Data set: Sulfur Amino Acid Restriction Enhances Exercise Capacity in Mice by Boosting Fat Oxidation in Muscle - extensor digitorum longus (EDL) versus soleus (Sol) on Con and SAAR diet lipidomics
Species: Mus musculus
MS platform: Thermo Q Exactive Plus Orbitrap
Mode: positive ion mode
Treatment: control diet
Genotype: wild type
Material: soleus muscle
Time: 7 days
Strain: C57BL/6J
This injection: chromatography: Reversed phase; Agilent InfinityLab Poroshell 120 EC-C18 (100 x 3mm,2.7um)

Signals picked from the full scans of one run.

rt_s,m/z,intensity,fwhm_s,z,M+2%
1164,891.683,2.1e5,7,-,-
1164,837.771,1.5e5,6,-,-
1164,490.300,1.0e5,14,-,-
1165,912.802,3.3e5,11,1,-
1165,935.779,3.1e5,15,1,-
1165,853.727,2.0e5,10,-,-
1165,692.014,1.5e5,106,-,-
1165,650.004,1.4e5,126,-,-
1165,933.771,1.4e5,13,-,-
1165,815.778,1.3e5,175,-,-
1167,948.821,5.3e5,15,1,-
1167,946.952,1.5e5,20,-,-
1167,480.395,1.4e5,20,-,-
1167,434.274,1.1e5,17,-,-
1168,521.456,4.1e5,11,1,-
1168,892.796,3.9e5,11,1,-
1168,819.985,1.8e5,10,-,-
1168,785.679,1.4e5,105,-,-
1168,536.165,1.2e5,11,-,-
1170,599.502,3.9e5,17,1,-
1170,961.794,2.7e5,11,1,-
1170,934.804,2.3e5,7,-,-
1170,817.722,1.8e5,11,-,-
1170,968.826,1.8e5,13,-,-
1170,877.767,1.7e5,7,-,-
1170,841.668,1.6e5,7,-,-
1170,458.347,1.5e5,154,-,-
1170,895.912,1.5e5,8,-,-
1170,639.658,1.3e5,25,-,-
1171,862.785,4.8e5,10,1,-
1171,523.471,2.7e5,17,1,-
1171,939.820,1.9e5,7,-,-
1171,533.403,1.7e5,15,-,-
1171,534.363,1.4e5,8,-,-
1172,908.770,5.5e5,15,1,-
1172,917.698,1.6e5,7,-,-
1172,614.482,1.4e5,11,-,-
1172,522.363,1.4e5,10,-,-
1172,564.373,1.2e5,6,-,-
1174,550.490,4.2e5,15,-,-
1174,994.785,3.9e5,10,1,-
1174,578.586,3.3e5,14,1,-
1174,925.725,2.9e5,11,1,-
1174,847.548,2.8e5,7,1,-
1174,561.559,1.6e5,8,-,-
1174,690.018,1.4e5,73,-,-
1174,371.326,1.3e5,6,-,-
1174,701.025,1.1e5,10,-,-
1175,889.804,5.3e5,10,-,-
1175,845.968,5.2e5,8,1,-
1175,829.727,3.7e5,7,1,-
1175,888.781,3.6e5,8,-,-
1175,990.846,2.5e5,11,1,-
1175,868.686,2.1e5,8,-,-
1175,634.451,1.7e5,63,-,-
1177,918.810,4.8e5,11,1,-
1177,960.820,3.7e5,10,1,-
1177,788.750,3.7e5,11,-,-
1177,867.680,2.2e5,8,-,-
1177,957.828,1.6e5,6,-,-
1177,604.601,1.5e5,8,-,-
1177,259.282,1.2e5,17,-,-
1178,847.531,3.5e5,7,1,-
1178,313.273,1.5e5,10,-,-
1179,934.785,3.5e5,17,-,-
1179,951.740,2.6e5,7,1,-
1179,996.799,2.4e5,15,1,-
1179,732.660,1.7e5,21,-,-
1179,460.326,1.6e5,15,-,-
1179,536.342,1.1e5,15,-,-
1181,986.838,3.9e5,8,1,-
1181,982.841,2.4e5,7,-,-
1181,779.592,1.7e5,35,-,-
1181,478.300,1.5e5,24,-,-
1182,871.944,5.5e5,10,-,-
1182,893.695,3.5e5,10,-,-
1182,766.553,1.1e5,10,-,-
1183,855.742,4.7e5,11,1,-
1183,781.757,1.3e5,11,-,-
1185,852.801,3.7e5,7,-,-
1185,993.866,2.1e5,14,-,-
1185,653.673,1.4e5,14,-,-
1185,709.680,1.2e5,26,-,-
1185,555.889,1.2e5,11,-,-
1186,963.811,6.1e5,10,1,37
1186,970.841,5.2e5,11,1,-
1186,910.783,4.5e5,20,-,-
1186,881.757,3.6e5,8,-,-
1186,919.712,2.9e5,10,1,-
1186,996.858,2.1e5,8,-,-
1186,473.376,1.6e5,17,-,-
1186,344.315,1.5e5,10,-,-
1186,512.415,1.5e5,15,-,-
1186,678.478,1.4e5,109,-,-
1186,762.556,1.2e5,15,-,-
1188,972.800,5.3e5,13,-,-
1188,523.471,4.9e5,11,-,-
1188,777.861,2.9e5,15,-,-
1188,954.811,2.8e5,8,1,-
1188,865.725,1.4e5,7,-,-
